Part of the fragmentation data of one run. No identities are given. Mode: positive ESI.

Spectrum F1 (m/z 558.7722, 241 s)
86.0910/176
120.0760/104
121.0792/106
185.1255/76
187.1021/103
187.1419/124
200.1338/77
201.1185/90
215.1405/105
229.1544/150
291.1405/83
313.1804/89
314.1650/138
316.1490/168
429.2289/108
450.7169/115
451.0271/81
457.7331/78
473.7203/127
479.2046/86
484.5789/86
486.2390/108
486.7278/81
509.2327/236
509.7361/292
541.3058/91
549.7569/95
558.7726/999

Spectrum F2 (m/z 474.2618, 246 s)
86.0924/238
130.0789/255
136.0728/730
147.1110/227
166.0815/180
169.1274/252
172.1048/183
215.1322/185
217.1342/302
243.1298/161
245.1825/187
251.0991/281
253.1630/935
254.1664/298
257.1689/293
267.1389/188
270.1888/461
278.1525/999
283.6972/195
318.6640/168
329.1555/171
332.1603/163
368.1931/175
386.2228/221
391.2332/474
426.3195/188
457.2809/193
469.7984/315

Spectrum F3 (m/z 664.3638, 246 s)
217.0775/176
226.1254/84
231.1670/139
245.0749/999
312.1885/96
316.1489/109
344.1414/131
401.1664/160
492.7372/124
493.2460/125
541.2235/85
542.3110/111
549.2864/236
549.7827/169
550.2762/103
557.3712/299
558.3843/210
569.2534/99
587.2338/152
591.8226/93
592.3401/79
605.8228/256
618.6630/112
631.6932/98
658.2657/151
662.3514/119
662.5581/101
664.3620/453

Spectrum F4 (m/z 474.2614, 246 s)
84.0776/211
86.0900/437
119.0428/181
120.0764/308
129.0981/466
130.0822/472
131.1112/299
136.0713/999
138.0633/155
147.1090/480
169.1296/160
229.1138/200
243.1337/192
249.1599/206
253.1636/633
254.1671/299
255.1084/145
270.1893/595
278.1526/918
279.1006/202
329.1608/154
385.2178/386
391.2353/379
400.1900/157
426.3180/405
439.2477/180
469.7955/306
470.2932/215

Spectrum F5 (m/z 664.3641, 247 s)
86.0899/137
110.0708/120
118.0812/99
120.0764/146
129.0964/96
132.1000/165
199.0734/104
201.1224/197
217.0789/268
245.0756/999
245.1831/130
316.1448/114
344.1412/134
401.1592/125
492.7390/128
493.2462/150
542.3239/206
542.8275/141
549.2876/263
557.3787/450
558.3791/169
558.4425/95
605.8173/255
606.3256/173
656.1303/126
658.2665/211
661.3292/97
664.3591/492

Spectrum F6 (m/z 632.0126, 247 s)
102.0503/69
129.1003/65
132.0964/61
137.0745/60
147.1107/91
166.0836/81
215.1372/77
229.1488/64
245.0708/54
278.1522/128
300.1918/68
325.1845/52
344.1568/63
352.6710/50
371.2219/79
408.2104/77
448.2828/56
553.7482/60
554.3052/53
599.9153/50
604.8996/50
617.3182/51
621.3282/74
625.6813/61
628.5433/53
629.3319/69
630.3546/77
632.0143/999

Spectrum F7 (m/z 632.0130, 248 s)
110.0676/135
129.0957/118
130.0849/90
147.1049/120
173.1284/111
175.1055/90
215.1302/85
229.1499/280
263.1331/153
270.1459/107
287.1464/111
300.1665/173
324.1500/89
342.2301/95
411.2175/84
417.2150/92
490.7722/102
542.5812/100
552.2583/84
560.3190/96
564.7037/103
569.0972/122
591.3327/99
596.3389/122
614.8398/87
630.0939/92
630.2834/93
632.0086/999

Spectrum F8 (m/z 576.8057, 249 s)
115.0831/82
120.0755/546
159.0891/138
191.1141/87
201.1211/176
217.1283/97
218.1301/87
219.1479/999
220.1591/104
227.0957/83
230.0760/137
231.1689/128
245.1360/114
247.1401/306
261.1516/102
265.1495/123
288.0082/77
300.1604/80
310.2049/72
329.1443/73
362.2086/223
363.2068/133
417.2432/143
476.2119/148
483.2475/76
486.2538/96
564.3168/544
576.8018/163

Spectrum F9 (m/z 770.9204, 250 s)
166.0821/72
186.1186/140
214.1178/80
295.1635/91
329.1501/75
344.1452/73
435.2272/70
458.1933/218
497.2280/81
541.2872/110
557.3685/143
558.3864/133
655.8305/169
656.3450/206
662.8383/75
663.8460/70
670.4516/75
699.3701/70
700.1710/72
708.8829/82
712.3879/254
712.8737/149
713.3790/136
767.3674/72
767.8794/79
768.7224/79
769.3807/87
770.9160/999

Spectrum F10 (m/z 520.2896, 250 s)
86.0893/77
110.0685/101
120.0811/73
129.0944/72
136.0712/265
155.1124/74
192.0992/77
193.0935/76
200.1359/124
235.1135/152
237.1216/999
238.1231/64
257.1406/79
258.1199/64
263.1014/86
263.1353/402
264.1384/96
265.1156/223
283.1372/63
285.1302/163
295.1607/63
296.1935/65
338.2077/61
364.1736/80
365.1785/69
382.1862/172
400.1615/121
440.2179/63

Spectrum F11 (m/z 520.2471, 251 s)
120.0753/187
136.0721/127
138.0640/67
143.1126/47
159.0883/68
192.0943/83
193.0915/93
200.1380/69
207.1181/60
219.1095/72
235.1168/424
237.1219/999
238.1247/121
249.1673/50
257.1370/95
263.1371/162
265.1181/177
266.1235/53
283.1400/57
285.1346/242
295.1649/99
350.7270/46
382.1863/134
412.1873/48
447.2091/71
498.2098/48
500.2927/48
517.9495/47

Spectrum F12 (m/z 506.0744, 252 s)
86.0899/325
101.0657/196
127.0828/150
129.0994/692
145.0949/146
171.1096/249
181.0962/228
187.1409/999
199.1769/375
201.1214/254
213.1577/221
215.1351/360
226.1544/261
227.1697/216
240.1305/420
243.1671/253
252.1318/211
260.1989/177
268.1217/174
269.1258/240
270.1407/220
272.1585/231
283.1744/215
286.1378/170
371.2299/228
382.2392/200
440.7898/249
495.3272/177

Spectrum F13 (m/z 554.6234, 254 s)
86.0917/425
98.0194/318
120.0783/635
155.0861/286
165.0985/271
174.1508/210
185.0529/372
187.1397/243
201.1227/337
202.0802/800
229.1545/670
230.0746/999
263.1383/248
269.1180/240
276.1319/652
277.1187/213
298.1427/367
342.2465/208
343.1596/490
421.7431/217
517.3239/288
518.3092/263
522.3042/453
522.7957/255
524.5552/248
528.3096/223
548.6214/306
550.6277/280

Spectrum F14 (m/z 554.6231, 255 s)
86.0922/199
120.0776/683
129.0989/183
159.0849/170
165.1013/171
166.0789/156
184.0687/201
201.1189/123
202.0790/275
213.0533/181
224.0650/114
229.1270/133
229.1503/186
230.0736/999
231.0811/176
242.0815/122
248.1348/132
259.1100/163
261.1553/128
276.1331/891
277.1354/418
279.1677/265
284.1233/124
343.1629/295
389.2192/370
416.1822/139
514.2958/154
517.3104/155

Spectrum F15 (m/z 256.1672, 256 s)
98.9796/71
121.9942/56
128.0557/56
130.8821/82
137.0975/78
142.0738/67
143.8771/51
151.0483/57
152.0594/557
153.0602/145
165.0650/999
166.0735/194
167.0806/603
168.0831/228
169.0667/50

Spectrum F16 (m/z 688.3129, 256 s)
86.0921/60
104.0462/238
120.0737/73
129.1046/65
130.0624/105
132.0782/114
136.0707/63
159.0881/999
160.0922/128
187.0811/96
212.0958/136
215.1411/86
240.0948/482
241.1018/94
290.1300/149
291.1328/74
295.1361/63
301.1520/348
302.1558/111
318.1234/219
318.1804/247
343.1442/139
371.1359/359
447.2365/62
512.1973/83
529.2181/175
557.2139/264
558.2229/98

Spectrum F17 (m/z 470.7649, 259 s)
86.1002/390
115.0811/339
120.0762/940
129.0633/312
129.0954/557
173.1225/687
176.0811/322
230.1116/348
237.1312/462
240.1324/306
245.1792/420
246.1870/306
254.1572/999
263.1388/378
275.0276/381
310.2208/485
312.1504/306
313.1612/306
356.2054/296
373.2335/339
374.9476/309
402.2124/446
403.2404/299
418.1498/335
419.2413/355
420.2348/381
442.8473/312
446.2690/364

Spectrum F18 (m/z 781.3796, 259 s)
86.0915/97
120.0769/166
231.0942/96
233.1630/170
241.0828/93
259.0924/677
260.0902/64
261.1603/146
263.1415/261
277.1232/58
301.1448/63
360.1533/132
372.1745/73
388.1455/234
392.2125/64
406.1601/999
407.1606/184
408.1573/57
473.2359/97
476.2209/58
501.2311/166
519.2481/348
520.2511/79
521.2480/69
632.2665/116
650.2874/59
651.2831/108
781.3741/109

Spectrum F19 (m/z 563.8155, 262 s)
88.0447/267
120.0617/303
130.0602/265
132.1121/330
146.0585/277
153.0724/279
186.0905/272
195.1085/349
201.1238/327
205.1182/460
225.1173/474
254.1593/267
293.1664/566
302.1486/262
302.1672/277
312.1591/999
326.1901/291
351.7025/633
369.1717/515
379.2342/496
407.2308/455
409.7449/270
416.4806/262
521.0496/279
533.2790/303
554.8040/289
561.6693/274
562.3083/315

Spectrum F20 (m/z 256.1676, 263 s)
128.0578/51
141.0659/44
151.0526/21
152.0580/762
153.0612/132
165.0663/806
166.0737/356
167.0824/999
168.0854/215
169.0618/58

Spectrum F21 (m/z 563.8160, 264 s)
86.0941/341
120.0795/323
129.0998/359
173.1272/564
197.1273/259
253.1501/233
254.1601/438
271.1458/229
279.1615/286
284.1616/396
294.1464/297
302.1683/242
312.1542/423
328.9831/249
337.1094/253
339.6849/233
352.2054/244
377.1545/240
379.2317/240
397.2432/999
401.2295/317
407.2281/429
408.2394/324
408.7362/290
420.2538/271
425.2321/412
516.7067/240
533.4621/271

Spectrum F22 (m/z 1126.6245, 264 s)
167.8091/78
224.0763/95
275.0912/85
357.1718/66
468.2936/98
604.3544/78
645.6540/66
738.3870/84
798.1402/126
809.3995/67
861.5926/109
888.8096/69
901.6970/81
920.4620/78
922.2041/88
992.7022/104
1004.3507/89
1024.2687/97
1025.5026/82
1054.4087/101
1078.9006/86
1090.8898/68
1095.0693/99
1121.0200/86
1123.8499/81
1124.0470/74
1124.1515/63
1126.6265/999

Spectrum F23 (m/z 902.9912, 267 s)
189.1195/69
229.1195/70
234.0765/85
441.2593/76
442.2758/109
477.2742/301
478.2720/116
479.2412/77
553.3010/95
588.3364/358
589.3373/148
623.7853/76
633.3576/111
637.8685/119
664.3773/85
685.4009/69
688.6941/74
701.8661/98
739.4437/105
797.4191/102
843.4661/214
863.1219/110
874.3878/69
877.4393/87
899.4612/70
899.8761/78
900.9899/74
902.9946/999

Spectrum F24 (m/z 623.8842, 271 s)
187.1408/108
622.0283/999
622.1383/22

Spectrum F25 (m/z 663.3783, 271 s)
86.0885/62
120.0753/88
169.0912/59
173.1253/999
201.1204/347
231.1684/61
279.1707/48
282.1724/72
288.1530/63
325.1936/39
376.1943/52
428.2861/239
429.2894/156
430.2958/62
445.2487/42
457.7552/37
509.2819/38
531.2784/63
587.3269/57
588.7989/87
591.3531/190
592.3528/89
631.8373/45
636.0261/44
636.3599/44
645.3413/95
659.0267/60
659.3664/53

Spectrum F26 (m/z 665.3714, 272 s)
136.0714/180
147.1072/86
173.1246/999
174.1296/167
201.1209/359
212.0986/70
229.1542/96
242.1462/91
278.1123/66
412.3380/69
428.2953/188
429.2911/107
457.7505/74
458.8093/71
460.2626/90
569.5600/67
570.8240/67
587.3260/97
591.3475/303
592.3514/76
598.3213/94
604.8377/82
619.6273/67
658.3920/66
659.0318/109
659.3575/96
659.6908/92
665.3683/125

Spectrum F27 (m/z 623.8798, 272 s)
120.0753/23
185.0890/31
187.1416/155
188.1499/31
215.1390/64
272.1665/33
373.0359/21
570.0878/28
622.0275/999

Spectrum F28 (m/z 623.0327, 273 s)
86.0913/116
87.0955/127
101.0661/179
157.0870/139
185.0883/140
187.1436/872
201.1192/137
213.1557/277
215.1355/583
227.1580/113
243.1340/140
247.1052/367
287.1967/113
328.1825/174
357.1763/114
385.2418/142
428.2434/113
482.2953/139
486.8888/117
534.0940/108
538.9691/132
543.8493/138
558.3358/120
566.0920/146
581.7633/135
613.7081/108
619.1325/135
623.0253/999

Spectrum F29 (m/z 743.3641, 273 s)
104.0465/172
110.0674/117
120.0757/164
207.1146/152
215.1423/160
246.0891/547
280.1376/93
288.1986/152
289.2072/116
333.1189/327
417.2469/103
448.2228/95
463.1597/113
463.1948/97
480.1808/93
518.2109/98
534.2441/149
551.2548/101
564.3190/343
565.3096/111
612.7047/92
620.3168/102
678.4015/94
692.2638/100
692.3577/107
734.3672/97
734.8497/224
743.3561/999

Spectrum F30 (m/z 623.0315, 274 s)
110.0747/93
120.0758/128
175.1169/95
185.1649/179
187.0672/97
187.1417/650
213.1189/123
213.1591/174
215.1353/475
243.1252/134
247.1079/999
337.1892/98
339.1686/92
346.0983/130
358.1943/93
436.2749/132
493.9913/98
519.2327/110
521.2143/97
532.2380/137
532.9902/126
540.0053/118
561.8901/114
570.3425/109
578.3123/105
600.3359/95
607.4688/94
623.0312/949

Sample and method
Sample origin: Homo sapiens
Acquired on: maXis
Study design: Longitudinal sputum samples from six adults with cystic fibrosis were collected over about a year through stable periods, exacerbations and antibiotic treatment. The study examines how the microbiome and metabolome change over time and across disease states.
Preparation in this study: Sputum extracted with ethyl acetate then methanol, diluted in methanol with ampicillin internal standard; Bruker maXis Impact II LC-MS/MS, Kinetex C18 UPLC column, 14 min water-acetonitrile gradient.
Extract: ethyl acetate and methanol
Clinical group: cystic fibrosis
Method: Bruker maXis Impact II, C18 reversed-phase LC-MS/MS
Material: sputum
Project: Longitudinal CF Sputum Samples
Accession: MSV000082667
